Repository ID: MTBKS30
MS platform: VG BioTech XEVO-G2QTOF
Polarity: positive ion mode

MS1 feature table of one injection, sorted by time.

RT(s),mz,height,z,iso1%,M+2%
727,338.341,5.2e2,-,-,-
727,236.142,3.6e2,-,-,-
728,245.118,1.1e3,-,-,-
728,427.378,7.9e2,-,-,-
728,130.160,4.7e2,-,-,-
728,427.385,6.1e2,-,-,-
728,236.964,4.5e2,-,-,-
728,367.188,5.5e2,-,-,-
729,146.984,4.2e2,-,-,-
729,427.377,1.0e3,-,-,-
729,236.146,5.3e2,-,-,-
729,381.166,4.6e2,-,-,-
729,617.436,3.8e2,1,24,-
729,104.108,5.9e2,-,-,-
729,254.155,3.9e2,-,-,-
729,354.406,4.3e2,-,-,-
729,335.198,4.1e2,-,-,-
729,233.078,3.9e2,-,-,-
729,813.487,3.7e2,-,-,-
730,338.343,5.0e2,1,28,-
730,146.980,7.5e2,-,-,-
730,349.179,5.5e2,-,-,-
730,335.194,4.4e2,-,-,-
730,338.338,3.7e2,-,-,-
730,335.202,5.3e2,-,-,-
730,427.381,7.7e2,-,-,-
730,289.148,4.0e2,-,-,-
731,254.153,4.6e2,-,-,-
731,207.161,4.6e2,-,-,-
731,289.139,6.8e2,-,-,-
731,254.158,4.0e2,-,-,-
731,465.353,4.8e2,-,-,-
731,335.204,4.1e2,-,-,-
732,236.961,4.1e2,-,-,-
732,142.121,7.0e2,-,-,-
732,427.377,3.8e2,-,-,-
733,816.507,9.4e2,-,-,-
733,354.409,5.6e2,-,-,-
733,245.120,7.7e2,-,-,-
733,236.966,4.0e2,-,-,-
733,245.116,1.0e3,-,-,-
733,817.519,5.5e2,-,-,-
733,427.381,3.8e2,-,-,-
733,234.963,5.8e2,-,-,-
733,367.194,3.9e2,-,-,-
733,816.513,1.1e3,-,-,-
734,789.503,9.4e2,1,47,-
734,367.189,3.9e2,-,-,-
734,234.966,5.0e2,-,-,-
734,465.343,4.7e2,-,-,-
734,794.576,5.9e2,1,41,-
734,815.541,5.7e2,1,77,-
734,289.143,6.1e2,-,-,-
734,236.962,4.0e2,-,-,-
735,790.500,6.7e2,-,-,-
735,349.179,5.2e2,-,-,-
735,794.569,3.7e2,-,-,-
735,349.182,4.9e2,-,-,-
735,236.143,4.8e2,-,-,-
735,207.160,4.0e2,-,-,-
735,171.147,3.7e2,-,-,-
736,354.404,6.1e2,-,-,-
736,289.140,6.0e2,-,-,-
736,365.171,4.9e2,-,-,-
736,234.961,4.7e2,-,-,-
736,289.148,4.2e2,-,-,-
736,104.106,5.1e2,-,-,-
736,794.584,4.3e2,1,54,32
737,124.084,3.9e2,-,-,-
737,146.980,6.0e2,-,-,-
738,207.160,3.7e2,-,-,-
738,789.479,5.1e2,1,79,-
739,789.502,4.9e2,-,-,-
739,349.179,4.8e2,-,-,-
739,234.963,4.5e2,-,-,-
739,335.199,4.8e2,-,-,-
739,245.115,1.1e3,-,-,-
739,236.961,4.1e2,-,-,-
740,146.981,7.4e2,-,-,-
740,354.410,5.9e2,-,-,-
740,335.201,3.6e2,-,-,-
740,236.144,4.6e2,-,-,-
740,242.285,4.1e2,-,-,-
741,815.523,4.4e2,-,-,-
741,351.197,4.2e2,-,-,-
741,815.504,4.6e2,-,-,-
741,354.408,5.6e2,-,-,-
742,236.963,6.0e2,-,-,-
742,234.959,4.1e2,-,-,-
742,367.191,4.6e2,-,-,-
742,289.142,7.3e2,1,13,-
742,171.148,5.4e2,-,-,-
743,254.151,4.2e2,-,-,-
743,130.159,6.8e2,1,18,-
744,354.410,5.2e2,1,32,-
744,335.194,5.4e2,-,-,-
744,128.107,4.0e2,-,-,-
744,289.139,6.5e2,-,-,-
745,234.963,5.7e2,-,-,-
745,128.107,3.7e2,-,-,-
745,289.145,5.9e2,-,-,-
746,142.123,7.3e2,-,-,-
746,171.149,5.9e2,-,-,-
746,335.199,4.8e2,-,-,-
747,367.187,3.9e2,-,-,-
747,289.141,6.3e2,-,-,-
747,365.165,3.7e2,-,-,-
747,366.373,7.3e2,-,-,-
747,366.377,6.6e2,-,-,-
747,354.408,5.6e2,1,30,-
747,557.109,4.2e2,-,-,-
747,365.173,3.7e2,-,-,-
747,207.160,4.2e2,-,-,-
748,557.087,4.2e2,-,-,-
749,111.020,3.8e2,-,-,-
749,558.091,6.8e2,-,-,-
749,240.161,4.3e2,-,-,-
749,351.197,3.8e2,-,-,-
750,234.964,5.8e2,-,-,-
750,367.188,5.0e2,-,-,-
750,130.156,4.3e2,-,-,-
750,536.164,6.8e2,1,48,-
750,349.177,6.1e2,-,-,-
750,354.410,5.6e2,-,-,-
750,558.099,7.2e2,-,-,-
750,236.143,3.6e2,-,-,-
750,559.096,5.0e2,-,-,-
751,236.964,6.0e2,-,-,-
751,335.200,4.6e2,-,-,-
751,537.168,3.8e2,-,-,-
751,153.138,7.3e2,1,18,-
751,536.171,5.2e2,-,-,-
752,354.414,4.4e2,-,-,-
752,367.186,4.4e2,-,-,-
753,171.149,6.3e2,-,-,-
753,340.359,5.5e2,-,-,-
753,536.167,5.3e2,-,-,-
753,254.154,4.0e2,-,-,-
753,351.192,4.3e2,-,-,-
754,354.409,5.3e2,-,-,-
754,559.098,3.8e2,-,-,-
754,558.099,5.3e2,-,-,-
754,234.965,5.1e2,-,-,-
754,367.194,3.8e2,-,-,-
754,128.107,3.7e2,-,-,-
754,124.087,6.4e2,-,-,-
754,349.173,4.1e2,-,-,-
754,236.966,5.0e2,-,-,-
754,289.137,5.5e2,-,-,-
754,236.963,6.2e2,-,-,-
755,536.174,5.1e2,-,-,-
755,335.198,4.9e2,-,-,-
755,110.020,3.9e2,-,-,-
755,182.189,5.3e2,-,-,-
755,130.159,9.2e2,-,-,-
755,367.185,4.3e2,-,-,-
756,171.149,5.1e2,-,-,-
756,335.193,4.9e2,-,-,-
756,240.159,3.8e2,-,-,-
757,207.159,3.8e2,-,-,-
757,182.983,5.9e2,-,-,-
757,112.087,6.5e2,-,-,-
757,182.191,3.8e2,-,-,-
757,234.966,4.7e2,-,-,-
757,351.196,3.9e2,-,-,-
758,351.191,3.7e2,-,-,-
758,112.091,5.0e2,-,-,-
758,335.205,3.7e2,-,-,-
758,254.154,6.1e2,-,-,-
758,349.177,4.5e2,-,-,-
759,111.020,4.2e2,-,-,-
759,557.099,3.7e2,-,-,-
759,335.200,4.9e2,-,-,-
759,289.141,6.2e2,-,-,-
760,234.965,5.6e2,-,-,-
760,236.144,5.2e2,-,-,-
760,365.177,4.0e2,-,-,-
760,367.187,3.7e2,-,-,-
761,254.154,6.0e2,-,-,-
761,112.089,5.6e2,-,-,-
761,236.962,4.9e2,-,-,-
761,349.183,4.7e2,-,-,-
761,111.092,4.4e2,-,-,-
762,236.967,4.4e2,-,-,-
762,234.964,6.7e2,-,-,-
762,171.150,4.8e2,-,-,-
762,124.083,3.7e2,-,-,-
762,335.199,4.8e2,-,-,-
763,171.147,4.2e2,-,-,-
763,128.107,7.2e2,-,-,-
763,254.156,3.9e2,-,-,-
764,236.964,5.3e2,-,-,-
764,289.139,7.7e2,-,-,-
764,365.165,3.9e2,-,-,-
765,349.181,4.7e2,-,-,-
766,289.144,5.6e2,-,-,-
766,234.960,4.3e2,-,-,-
766,171.149,4.3e2,-,-,-
766,953.552,7.2e2,-,-,-
766,284.913,1.1e3,-,-,-
766,960.588,8.5e2,-,-,-
766,341.899,6.1e2,-,-,-
766,947.525,1.0e3,1,31,65
766,978.544,7.3e2,-,-,-
766,382.928,7.3e2,-,-,-
766,409.186,6.9e2,-,-,-
766,441.123,6.6e2,-,-,-
766,392.043,6.0e2,-,-,-
766,125.971,5.4e2,-,-,-
766,411.103,5.3e2,-,-,-
766,955.643,5.3e2,-,-,-
766,113.106,5.2e2,-,-,-
766,991.547,5.0e2,-,-,-
766,951.531,4.8e2,1,45,-
766,268.947,3.7e2,-,-,-
767,753.522,6.7e2,-,-,-
767,158.117,6.6e2,-,-,-
767,132.138,5.0e2,-,-,-
767,947.500,4.5e2,-,-,-
767,335.074,4.5e2,-,-,-
767,118.085,4.3e2,-,-,-
767,947.540,4.1e2,-,-,-
767,251.144,4.1e2,-,-,-
767,138.055,7.3e2,-,-,-
767,89.507,7.0e2,-,-,-
767,955.559,5.7e2,-,-,-
767,145.051,4.6e2,-,-,-
767,88.075,3.8e2,-,-,-
767,355.101,3.7e2,-,-,-
767,714.551,1.0e3,1,31,15
767,614.481,7.4e2,-,-,-
767,109.522,7.2e2,-,-,-
767,127.039,5.7e2,-,-,-
767,203.565,5.7e2,-,-,-
767,313.908,9.2e2,-,-,-
767,668.323,4.4e2,-,-,-
767,158.082,3.7e2,-,-,-
767,480.283,8.8e2,1,40,-
767,449.114,6.8e2,-,-,-
767,137.964,6.5e2,-,-,-
767,136.062,4.6e2,-,-,-
767,343.924,7.9e2,-,-,-
767,496.254,6.1e2,-,-,-
767,304.897,5.5e2,-,-,-
767,353.088,5.2e2,-,-,-
767,669.322,4.5e2,-,-,-
767,201.019,3.9e2,-,-,-
767,278.016,3.7e2,-,-,-
767,399.042,3.7e2,-,-,-
767,220.539,9.9e2,-,-,-
767,153.034,6.1e2,-,-,-
767,180.538,4.4e2,-,-,-
767,406.252,4.0e2,-,-,-
767,450.038,3.8e2,1,45,-
767,148.061,1.0e3,-,-,-
767,498.767,9.7e2,1,32,-
767,160.026,7.3e2,-,-,-
767,257.944,5.7e2,-,-,-
767,200.026,4.5e2,-,-,-
767,290.019,3.9e2,-,-,-
767,273.896,3.8e2,-,-,-
767,94.545,3.7e2,-,-,-
768,153.959,6.9e2,-,-,-
768,110.008,6.1e2,-,-,-
768,487.269,5.8e2,2,47,-
768,484.239,5.0e2,-,-,-
768,272.007,4.8e2,-,-,-
768,282.997,4.4e2,-,-,-
768,499.758,3.9e2,-,-,-
768,92.007,3.7e2,-,-,-
768,180.006,9.3e2,-,-,-
768,486.266,8.5e2,-,-,-
768,284.912,7.2e2,-,-,-
768,99.969,6.9e2,-,-,-
768,176.956,6.9e2,-,-,-
768,182.024,4.8e2,-,-,-
768,138.980,4.2e2,-,-,-
768,332.910,3.9e2,-,-,-
768,335.152,1.1e3,-,-,-
768,190.976,7.5e2,-,-,-
768,385.739,7.4e2,-,-,-
768,141.959,6.8e2,-,-,-
768,231.978,6.5e2,-,-,-
768,226.012,5.5e2,-,-,-
768,487.261,5.1e2,-,-,-
768,98.960,4.5e2,-,-,-
768,289.982,7.2e2,-,-,-
768,167.013,7.1e2,-,-,-
768,98.963,5.7e2,-,-,-
768,313.899,4.9e2,-,-,-
768,125.967,4.2e2,-,-,-
768,132.035,3.9e2,-,-,-
768,143.981,7.3e2,-,-,-
768,201.980,6.6e2,-,-,-
768,144.989,5.9e2,-,-,-
768,113.519,5.1e2,-,-,-
768,125.986,5.1e2,-,-,-
768,334.911,4.1e2,-,-,-
768,291.978,3.8e2,-,-,-
768,114.017,1.1e3,-,-,-
768,201.976,1.0e3,-,-,-
768,174.957,7.3e2,-,-,-
768,182.021,4.3e2,-,-,-
768,488.268,3.7e2,2,53,-
768,91.007,9.5e2,-,-,-
768,132.531,7.7e2,-,-,-
768,176.953,6.0e2,-,-,-
768,231.974,5.9e2,-,-,-
768,499.270,5.8e2,-,-,-
768,714.560,4.5e2,-,-,-
768,236.956,4.2e2,-,-,-
768,154.967,1.0e3,-,-,-
768,182.983,9.1e2,-,-,-
768,143.986,6.3e2,-,-,-
768,102.034,5.7e2,-,-,-
768,203.972,3.8e2,-,-,-
768,92.502,6.3e2,-,-,-
769,99.512,8.3e2,-,-,-
769,117.959,6.4e2,-,-,-
769,144.985,5.7e2,-,-,-
769,291.895,4.4e2,-,-,-
769,108.022,3.8e2,-,-,-
769,113.516,4.0e2,-,-,-
769,154.964,6.1e2,-,-,-
769,224.993,5.7e2,-,-,-
769,613.479,5.9e2,-,-,-
769,128.950,4.3e2,-,-,-
769,196.993,4.4e2,-,-,-
769,167.997,3.8e2,-,-,-
769,313.907,3.8e2,-,-,-
770,258.913,4.1e2,-,-,-
770,158.003,5.4e2,-,-,-
770,128.953,4.0e2,-,-,-
770,256.916,7.3e2,-,-,-
771,142.989,6.5e2,-,-,-
771,224.987,4.6e2,-,-,-
771,115.968,6.5e2,-,-,-
771,102.012,4.1e2,-,-,-
771,256.922,4.3e2,-,-,-
771,174.957,4.2e2,-,-,-
772,128.950,5.4e2,-,-,-
772,154.964,5.0e2,-,-,-
772,149.988,8.8e2,-,-,-
772,91.503,7.0e2,-,-,-
772,112.519,7.7e2,-,-,-
772,154.968,6.2e2,-,-,-
772,181.983,4.8e2,-,-,-
772,108.962,3.7e2,-,-,-
773,140.951,5.5e2,-,-,-
773,165.983,9.4e2,-,-,-
773,143.040,4.8e2,-,-,-
773,154.965,4.7e2,-,-,-
773,171.993,4.4e2,-,-,-
773,182.983,7.0e2,-,-,-
773,224.991,3.7e2,-,-,-
773,130.008,8.6e2,-,-,-
773,174.957,8.0e2,-,-,-
773,172.956,5.7e2,-,-,-
773,176.952,4.8e2,-,-,-
773,125.965,3.7e2,-,-,-
774,89.508,3.8e2,-,-,-
774,182.987,3.9e2,-,-,-
774,89.507,4.9e2,-,-,-
774,102.012,3.7e2,-,-,-
774,256.916,9.9e2,-,-,-
775,160.983,4.2e2,-,-,-
775,111.519,5.0e2,-,-,-
775,160.985,3.9e2,-,-,-
775,253.913,3.7e2,-,-,-
775,124.957,4.0e2,-,-,-
775,125.962,3.8e2,-,-,-
775,354.841,6.2e2,-,-,-
775,284.911,6.1e2,-,-,-
776,254.916,1.0e3,1,26,-
776,249.909,4.8e2,-,-,-
776,108.960,3.8e2,-,-,-
776,341.809,3.8e2,-,-,-
776,169.977,8.9e2,-,-,-
776,242.883,4.1e2,-,-,-
777,111.524,4.2e2,-,-,-
777,171.995,3.8e2,-,-,-
777,223.993,4.4e2,-,-,-
777,113.017,3.9e2,-,-,-
777,195.994,8.6e2,-,-,-
777,140.952,4.7e2,-,-,-
777,115.965,3.6e2,-,-,-
778,154.964,4.9e2,-,-,-
778,144.982,6.0e2,1,17,-
778,90.506,6.5e2,-,-,-
778,199.988,4.2e2,-,-,-
778,186.980,4.1e2,-,-,-
778,143.040,3.9e2,-,-,-
779,130.010,6.0e2,-,-,-
780,110.521,9.5e2,-,-,-
780,98.512,6.8e2,1,11,-
780,109.023,4.3e2,-,-,-
780,186.983,3.9e2,-,-,-
781,154.968,4.6e2,-,-,-
781,172.956,3.8e2,-,-,-
781,169.978,9.5e2,-,-,-
